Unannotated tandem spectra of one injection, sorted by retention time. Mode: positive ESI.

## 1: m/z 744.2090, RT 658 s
740.4902:999 740.8336:627 741.1628:522 667.7921:383 667.4586:369 741.5029:352 682.4589:337 555.3661:323 526.3402:315 409.2667:303 439.2823:256 668.1213:238 741.2485:232 740.7356:219 679.4637:215 447.2940:204 505.3366:202 737.5025:193 497.3177:191 739.4812:181 468.3012:180 438.2837:174

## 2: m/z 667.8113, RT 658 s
447.2929:999 438.2911:737 389.2530:642 467.3120:640 621.4196:638 505.3355:596 409.2687:589 496.3306:586 563.3760:574 380.2508:489 525.3542:399 117.0945:399 175.1366:383

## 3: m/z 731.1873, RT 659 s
409.2697:999 446.2870:955 504.3285:945 475.3103:933 117.0947:878 533.3491:832 447.2989:798 682.4688:792 621.4153:778 417.2654:756 679.4620:718 667.4565:716 505.3335:698 438.2890:640 667.7927:630 728.4993:612 389.2509:610 728.9994:602 157.1236:592

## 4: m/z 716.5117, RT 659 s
714.2341:999 714.4836:789 713.9854:543 714.7330:527 714.9842:329 667.7947:216 667.4553:175 424.2723:144 668.1260:137 409.2676:131 389.2534:107 505.3357:107 679.4631:104 175.1355:102 380.2467:102 482.3171:97 453.2964:96 696.8072:94 419.2664:93 697.4836:90 447.2972:88 668.4666:83

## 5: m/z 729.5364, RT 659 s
726.1576:999 726.4881:773 725.8236:537 475.3105:368 725.9872:341 682.4641:339 446.2867:330 726.2316:328 447.2937:318 409.2661:312 563.3767:304 505.3402:300 533.3497:298 725.7495:293 668.1262:288 380.2488:282 679.4670:274 621.4177:268 726.8286:268 728.0047:267 417.2644:266 714.2337:256

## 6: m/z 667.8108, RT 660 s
447.2952:999 438.2908:900 505.3347:891 409.2688:859 467.3111:798 621.4168:769 389.2535:760 563.3760:732 496.3290:719 380.2471:671 525.3514:485 438.7916:485

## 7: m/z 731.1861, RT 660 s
504.3295:999 716.1523:986 447.2911:966 533.3506:955 467.3059:918 475.3093:918 729.4836:904 679.4533:857 446.2847:725 621.4115:713 562.3673:709 505.3334:694 563.3729:687 389.2508:685 117.0951:664 728.2490:658 667.7962:643

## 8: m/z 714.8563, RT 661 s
667.7886:999 667.4571:807 711.8185:739 711.4825:554 668.1265:480 712.1535:383 117.0960:374 438.2873:350 505.3328:307 563.3786:302 419.2626:266 712.4781:265 651.4241:244 424.2753:242 679.4576:238 175.1352:237 467.3073:237 496.3308:236 157.1067:231 453.2822:230 380.2449:229 361.2237:227

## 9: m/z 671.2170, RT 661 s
667.7908:999 668.1251:883 668.4595:379 667.4561:217 668.7934:159 669.1287:48

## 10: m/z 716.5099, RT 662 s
714.2289:999 714.4805:766 713.9843:596 714.7332:460 714.9803:278 482.3137:265 667.7861:245 668.1218:232 453.2932:227 409.2662:176 424.2736:176 438.2895:173 667.4578:162 679.4617:161 709.4703:161 621.4163:155 395.2488:150 419.2617:142 505.3340:136 511.3347:135 117.0956:132 477.3016:126

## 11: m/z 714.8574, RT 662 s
667.4521:999 667.7911:829 711.8160:743 668.1225:707 117.0952:646 482.3162:594 711.4849:593 175.1351:494 438.2899:494 395.2523:477 496.3311:462 467.3134:461 511.3356:452 389.2521:445 447.2946:434 709.4720:425 424.2769:411 679.4568:385 366.2342:377 453.2976:366 467.8100:327 419.2650:326

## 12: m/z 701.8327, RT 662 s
699.2289:999 699.4763:977 682.4624:845 682.1334:832 698.9739:643 699.7218:507 682.7997:494 699.9766:419 683.1310:179 682.1964:173 132.1057:168 700.2244:151 447.2920:149 681.9442:143 505.3360:138 563.3768:136 108.0901:135 226.9535:131 438.2824:125 389.2513:113 409.2710:112 622.4153:104

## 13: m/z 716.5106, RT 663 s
714.4831:999 714.2340:701 713.9847:553 714.7361:520 714.9821:330 438.2881:187 447.2933:182 511.3335:173 667.7858:167 453.2924:165 419.2640:155 667.4558:149 668.1248:148 424.2752:141 563.3749:136 621.4125:136 389.2524:135 679.4602:131

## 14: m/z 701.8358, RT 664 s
699.4802:999 699.2285:836 682.1311:674 699.7297:591 698.9745:523 682.4680:501 699.9789:378 682.8066:336 447.2910:249 682.2045:169 679.4658:163 157.1263:160 621.4224:159 496.3319:155 460.3051:149 175.1344:146 563.3775:143 132.1054:142 547.3613:139 375.2352:135 683.1350:130 389.2525:129

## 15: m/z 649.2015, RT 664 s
647.4313:999 117.0942:859 505.3352:663 645.6752:653 646.4698:553 87.0497:535 447.2959:531 645.9165:509 525.3543:483 409.2729:431 429.2755:376 388.2453:369 562.3693:369 496.3254:336 438.2921:328 533.3403:328 409.7780:321 439.2805:321 468.2951:313

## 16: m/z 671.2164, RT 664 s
667.7915:999 668.1258:897 668.4598:378 667.4572:235 668.7943:150 669.1290:42

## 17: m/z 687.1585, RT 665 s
667.4579:999 667.7890:916 668.1255:460 668.4623:238 683.4721:88 671.1987:81 671.4481:72 683.8030:63 670.9393:59 467.3123:55 666.9539:48 668.8002:45 438.2867:44 447.2887:37 685.4582:32 175.1337:32 409.2688:32 680.4647:30 117.0959:29 667.2199:29 679.4665:29 115.0766:27

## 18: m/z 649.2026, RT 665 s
647.4380:999 645.6756:854 117.0950:848 525.3561:671 645.9269:645 447.2877:612 646.4543:591 216.9250:580 467.3037:564 417.2669:558 87.0483:542 137.1119:537 533.3518:510 468.3048:505 496.3314:489 504.3301:489 621.4202:483 646.1902:483 115.0798:456 524.8521:440 157.1261:435

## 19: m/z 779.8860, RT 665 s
731.1678:999 667.7869:937 701.8212:890 667.4551:828 716.4904:767 765.1824:734 701.4854:696 776.2900:658 489.3157:639 730.8348:635 417.2671:616 731.4992:616 716.1505:606 679.4553:592 409.2728:535 577.3745:530 548.8465:526 519.3381:521 151.0904:497 737.5139:497 504.8244:492 668.1242:492

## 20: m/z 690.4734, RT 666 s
687.1396:999 687.4752:785 686.8047:574 667.7915:467 667.4560:419 687.8082:386 668.1258:273 688.4704:223 688.2190:155 688.7241:151 688.1434:141 668.4575:112 687.9732:100 688.9717:57 668.8007:36 460.3033:34 671.1915:33 670.9373:31 671.4418:28 380.2540:24 117.0947:22 668.4016:21

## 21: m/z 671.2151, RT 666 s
667.7920:999 668.1258:857 668.4606:382 667.4575:247 668.7958:155 669.1276:48

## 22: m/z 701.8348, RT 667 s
699.2266:999 699.4701:667 698.9714:622 699.7252:477 699.9809:398 438.2892:388 460.2983:376 409.2649:361 431.2825:353 467.3091:345 117.0961:333 505.3350:330 447.2888:327 518.3440:326 679.4616:304 621.4146:301 682.4575:301 389.2523:268 375.2366:266 489.3225:261 402.2620:241 431.7811:223

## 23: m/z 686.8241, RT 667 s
667.4576:999 667.7886:762 668.1235:577 683.1342:258 668.4534:237 671.1911:177 389.2564:147 683.4614:141 438.2920:136 447.2909:122 467.3096:121 380.2488:117 679.4597:115 668.7938:115 505.3371:113 670.9478:101 671.4459:101 186.1288:96 666.7009:95 117.0953:88 409.2682:78 621.4205:76

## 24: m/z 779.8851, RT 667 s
701.4778:999 764.8469:731 765.1915:728 702.1479:407 519.3309:403 701.8126:397 716.1584:391 151.0894:385 447.2976:372 467.3233:372 716.4886:362 389.2442:343 668.8066:325 215.1483:322 461.7938:318 765.5206:318 99.0847:309 716.8115:299 777.5307:299 761.5151:296 373.2356:293 776.8606:293

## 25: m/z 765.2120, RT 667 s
716.4854:999 716.8276:847 716.1558:700 761.7640:668 701.8149:459 410.2571:435 739.4715:433 762.0110:430 439.2790:383 701.4753:375 762.5090:370 761.5013:336 497.3263:333 702.4843:307 621.4149:286 702.1455:286 99.0830:283 667.8047:281 762.2602:275 115.0792:267 375.2357:267 504.8362:262

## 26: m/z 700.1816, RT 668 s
696.7095:999 697.4700:848 696.9609:837 460.2998:603 697.2151:597 431.2813:505 697.1396:488 467.3135:416 389.2547:405 665.4387:402 696.8082:391 607.3994:384 438.2890:368 467.8110:363 679.4625:349 447.2935:336 525.3544:318 402.2651:307 696.4577:294 505.3323:283 433.2792:278 496.3315:274

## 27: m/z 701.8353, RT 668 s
699.2244:999 699.4724:849 402.2605:677 409.2664:650 698.9760:640 460.3023:494 679.4602:488 433.2753:479 489.8246:470 699.7197:456 505.3371:438 431.2816:436 665.4467:414 489.3225:410 496.3297:401 447.2919:399 438.2916:379 373.2404:369

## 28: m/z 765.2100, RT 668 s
716.4882:999 716.8228:934 761.7615:812 762.0131:773 701.4819:658 468.3039:584 701.8102:572 702.1603:563 186.1273:543 761.5161:510 762.2555:507 526.3436:495 762.5233:456 716.1565:447 497.3159:445 746.5087:445 717.1481:439 725.4926:412 467.3009:397 117.0952:385 475.3044:379 431.2791:376

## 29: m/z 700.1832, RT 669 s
696.7115:999 696.9636:862 697.2165:601 697.4699:413 438.2889:286 431.2845:274 389.2523:258 697.7172:248 697.1389:246 402.2615:242 563.3718:239 696.4550:230 665.4449:227 447.2917:224 496.3315:216 679.4580:216 696.8083:215 518.3414:208 460.2988:187 467.3087:178 489.3176:177 489.8246:176

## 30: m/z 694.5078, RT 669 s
692.2173:999 692.4663:924 691.9680:570 692.7208:533 692.9661:389 460.3013:338 489.3197:334 431.2824:306 117.0937:305 668.1252:298 467.3087:280 447.2929:262 433.2786:257 438.2859:222 389.2616:219 409.2714:215 518.3488:203 373.2404:198 489.8254:178 691.4740:168 525.3550:162 375.2358:162

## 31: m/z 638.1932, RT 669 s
635.3978:999 634.9132:784 395.2567:712 634.6562:683 177.1165:582 483.3166:582 373.2386:554 410.2427:554 504.3336:554

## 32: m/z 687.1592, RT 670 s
685.4540:999 467.3102:809 667.7952:788 438.2894:674 505.3337:652 447.2932:596 409.2678:570 667.4539:535 621.4181:526 496.3291:495 563.3761:494 389.2505:481 679.4653:478 175.1358:470 438.7884:458 380.2467:453 117.0947:411 668.1223:397 554.3693:371 525.3511:360

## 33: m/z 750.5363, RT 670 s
701.8094:999 702.1487:872 701.4756:650 747.2593:490 747.0007:461 702.4899:448 747.7656:430 747.5106:418 687.1447:374 730.8254:327 731.1675:308 482.3152:285 99.0830:273 504.3224:263 748.5172:262 505.3362:257 746.8576:255 687.4651:253 417.2637:252 562.3751:247 405.2425:245 475.3008:239

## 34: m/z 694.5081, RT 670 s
692.4645:999 692.2150:948 691.9677:737 692.7191:393 460.3015:383 489.3210:338 402.2574:335 692.9610:303 467.3071:293 496.3258:263 518.3417:263 117.0954:259 431.2803:254 389.2502:239 525.3509:219 433.2795:218 380.2448:199 409.2706:191 467.8116:185 431.7793:179 447.2923:175 438.2875:174

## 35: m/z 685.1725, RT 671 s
682.4578:999 682.8000:611 438.2878:526 447.2907:495 679.4590:478 467.3080:465 505.3328:458 682.1312:457 496.3315:438 682.2070:397 409.2690:387 681.9499:360 389.2513:325 621.4186:298 525.3507:294 682.7028:290 380.2468:280 313.2018:262 563.3721:254 117.0942:251 409.7743:245 157.1076:240

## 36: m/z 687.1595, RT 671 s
685.4504:999 438.2878:715 467.3100:650 409.2675:581 447.2921:563 505.3325:559 679.4559:492 380.2457:470 621.4181:440 389.2495:424 563.3747:405 496.3294:402 117.0940:397 525.3502:387 175.1359:343 438.7894:309 667.4512:300 467.8141:287

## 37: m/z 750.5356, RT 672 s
701.8107:999 702.1449:781 701.4720:625 747.2574:518 687.1456:500 747.0046:493 686.8066:417 175.1362:413 475.3071:413 505.3308:407 679.4498:382 747.4925:380 157.1266:368 446.2905:340 737.4982:332 215.1485:330 467.3145:328 563.3754:316 402.2602:314 730.8295:314 389.2496:309 746.8414:309

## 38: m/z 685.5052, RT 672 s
682.4597:999 438.2877:785 679.4602:771 447.2921:722 467.3090:693 621.4167:690 389.2515:660 409.2659:586 505.3318:506 496.3278:504 380.2467:478 563.3768:461 117.0951:419 438.7892:412 496.8319:412 682.7940:396 467.8119:393 525.3459:378 682.1312:377 409.7659:334 186.1251:310 680.4640:308

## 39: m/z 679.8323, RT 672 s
438.2878:999 409.2684:774 467.3078:766 496.3290:609 380.2459:604 447.2922:603 389.2503:556 677.4544:436 525.3483:430 117.0951:405 409.7664:398 677.9537:396 505.3340:391 380.7495:386 677.7061:382 438.7923:355 467.8110:339 175.1352:337 351.2246:312 621.4151:296 371.2446:292 342.2174:290

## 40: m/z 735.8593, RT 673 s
687.4686:999 687.1380:966 687.8030:532 686.8055:509 716.4944:417 716.8264:382 716.1501:271 453.2917:268 438.2899:245 419.2618:226 389.2550:222 511.3402:219 511.8368:189 215.1492:186 409.2699:182 342.2234:178 467.3065:172 688.1408:172 467.8116:171 395.2495:160 679.4651:156 717.5079:155

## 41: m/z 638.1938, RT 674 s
635.3850:999 635.4323:786 525.3541:709

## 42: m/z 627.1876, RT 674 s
624.4542:999 624.9524:692 216.9263:625 395.2508:400

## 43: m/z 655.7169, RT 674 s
652.1959:999 652.4576:397 638.4250:338 652.6921:327 652.9416:294 653.4470:272 496.3337:254 637.9248:228 638.1730:183 653.1906:174 518.3467:152 90.9837:139 226.9484:133 651.9401:131 612.4075:128 554.8835:126 108.0878:125 651.4568:122

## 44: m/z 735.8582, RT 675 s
687.1416:999 687.4717:423 686.8085:415 687.8081:231 716.1614:208 438.2896:187 716.8338:187 716.4869:164 424.2724:152 511.3429:151 688.1476:146 447.2931:139 431.2896:137 117.0945:136 395.2546:131 467.8134:131 467.3112:131 733.5031:130 732.1658:126 482.8146:123 679.4656:123 175.1373:121

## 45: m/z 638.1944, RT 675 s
108.0932:999 525.3588:958 635.3934:756 635.4328:683

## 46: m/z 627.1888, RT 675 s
624.9641:999 625.4387:867 624.4457:841 216.9259:629 402.2617:523 226.9501:509

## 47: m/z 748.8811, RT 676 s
745.5102:999 746.5105:750 686.8036:661 745.1711:659 745.8377:587 747.2657:577 746.7597:565 504.3255:542 687.1347:510 747.0204:504 505.3322:487 417.2665:473 621.4172:422 447.2952:390 438.2908:369 701.4711:365 446.2849:357 409.2705:353 388.2439:340 175.1387:336 554.8707:336 687.4830:336

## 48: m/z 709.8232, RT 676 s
687.1399:999 686.8058:774 687.4759:613 687.8093:282 688.1438:126 707.7247:86 707.9747:81 707.4720:71 706.4899:47 706.1535:47 706.8190:45 708.2260:40 688.4778:29 692.2233:28 707.1468:28

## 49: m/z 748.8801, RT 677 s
746.7680:999 745.8398:878 747.0111:786 746.5098:744 745.5074:706 747.2672:685 701.8144:672 389.2510:667 745.1754:646 687.1446:643 496.3341:611 467.3058:557 525.3563:555 380.2500:430 409.2665:430 438.2920:414 417.2645:410 438.7923:410 563.3892:384 446.2822:381 686.8121:374 746.1752:351

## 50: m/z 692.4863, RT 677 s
688.8141:999 674.9495:982 674.7029:781 688.9668:757 674.4516:724 675.2020:612 409.2708:591 460.8038:527 380.2503:460 689.1439:439 688.4728:404 675.4534:382 389.2572:323 489.3279:318 688.1392:304 525.3496:282 505.3462:280 687.1437:280 496.8369:278 467.3148:273 547.3586:271 402.2645:263

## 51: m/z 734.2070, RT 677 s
687.1384:999 686.8046:793 687.4741:547 511.3371:315 687.8104:306 730.8325:267 731.4949:218 731.1733:215 714.2375:213 351.2313:212 505.3396:210 424.2729:199 467.3075:196 395.2532:195 409.2747:189 419.2567:188 453.2925:186 511.8410:185 482.3208:177 447.2946:164 99.0837:161 438.2946:161

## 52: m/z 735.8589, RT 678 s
686.8099:999 687.1368:982 687.4752:801 453.2928:575 447.2914:512 511.3382:456 395.2551:444 424.2760:438 733.7290:431 409.2662:410 361.2188:397 733.4904:396 389.2512:386 733.2311:376 732.9874:375 366.2314:372 380.2499:357 679.4624:353 554.3730:344 687.8104:337 709.4755:336 482.3142:333

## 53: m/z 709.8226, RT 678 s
687.1383:999 686.8035:976 687.4718:757 687.8066:374 706.4818:210 706.1488:157 706.8176:154 688.1429:146 707.7231:119 707.4745:75 707.9729:59 707.1556:44 708.2238:40 688.4752:38 691.9717:33 692.4694:30 696.9655:27 692.2318:26 687.7180:20

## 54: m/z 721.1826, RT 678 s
701.8124:999 701.4797:840 702.1517:576 703.4752:451 703.2304:398 718.7253:362 718.4804:322 702.4841:295 717.7383:266 718.9807:240 702.9771:238 719.2311:209 717.4896:162 518.3391:160 438.2890:146 707.7203:146 132.1088:145 525.3526:145 389.2500:141 447.2948:139 433.2752:138 718.0240:137

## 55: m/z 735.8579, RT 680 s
733.2358:999 687.1372:804 733.4879:662 687.4731:634 733.9884:521 686.8002:501 424.2729:435 409.2675:425 438.2878:424 453.2955:414 117.0944:396 453.7971:375 467.3113:370 540.8594:367 511.3374:355 732.9917:330

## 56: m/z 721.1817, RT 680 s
701.4755:999 701.8104:944 718.7267:628 702.1505:611 718.9739:471 467.3138:430 409.2678:417 702.9717:405 718.4809:400 679.4636:376 703.7164:331 525.3490:329 703.2147:329 703.4678:319 717.9851:308 489.3293:300 717.4955:294 719.2371:284 460.2991:275 718.2328:265 702.4910:255 717.7408:244

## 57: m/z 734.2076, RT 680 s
687.1373:999 686.8004:983 687.4693:584 482.3166:419 621.4193:358 569.3762:330 453.2943:301 540.3591:301 395.2518:288 438.2925:278 687.8100:278 511.3420:270 731.1564:269 651.4301:268 714.4807:262 496.3321:258 714.2369:255 709.4686:252 679.4575:248 563.3713:239 380.2462:237

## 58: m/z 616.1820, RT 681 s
158.9692:999

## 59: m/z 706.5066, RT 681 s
687.1376:999 686.8035:989 703.4794:699 687.4717:590 703.2252:548 703.7280:398 687.8074:282 702.9749:279 703.9819:194 688.1392:79 704.2252:77 692.4642:76 692.2227:76 467.3105:55 409.2665:54 685.9505:51 438.2916:46 702.8127:42 663.9463:42 703.3948:39 688.4839:37 703.1522:37

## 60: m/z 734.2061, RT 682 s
687.1415:999 686.8066:789 482.3167:516 731.1655:426 540.3572:411 505.3370:389 409.2720:366 730.8322:366 569.3814:357 453.2953:352 447.3000:343 687.4760:330 621.4227:314 731.4996:312 424.7752:299 366.2350:287 186.1267:276 380.2469:267 389.2556:265 424.2709:263 395.2537:256

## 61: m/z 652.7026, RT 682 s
649.1816:999 649.4216:576 649.6826:365 650.4172:338 649.9376:285 403.7625:277 158.9665:266 432.2726:249 405.2419:235 512.3190:235 359.2179:224 409.2701:221 446.2910:221 388.2431:216

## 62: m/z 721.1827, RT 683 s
467.3151:999 402.2615:918 703.2297:728 438.2910:659 703.4815:651 409.2665:606 460.3062:601 389.2521:502 718.4796:487 117.0957:485 679.4573:483 563.3737:469 621.4210:467 518.3477:457 431.2826:433 496.3328:402 447.2977:394 438.7919:380 547.3619:377 701.8201:368

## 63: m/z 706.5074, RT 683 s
687.1387:999 703.2278:997 686.8046:995 703.4763:950 687.4740:587 703.7321:554 702.9792:494 703.9805:327 687.8137:237 704.2260:147 692.2232:143 447.2971:112 525.3536:105 380.2482:103 496.3334:98 563.3806:98 389.2531:91 621.4169:87 679.4604:85 702.8182:82 692.4658:77 186.1273:74

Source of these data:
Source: Mus musculus
Instrument: impact
Sample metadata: treatment: Trypanosoma cruzi infection (CL+Luc); extract: 50% methanol; material: feces; time: day 3 post-infection; method: LC-MS C18 positive ESI, maXis Impact; health: Chagas disease (infected); infection phase: post; latitude and longitude as deposited: 32.84 N, 117.26 W
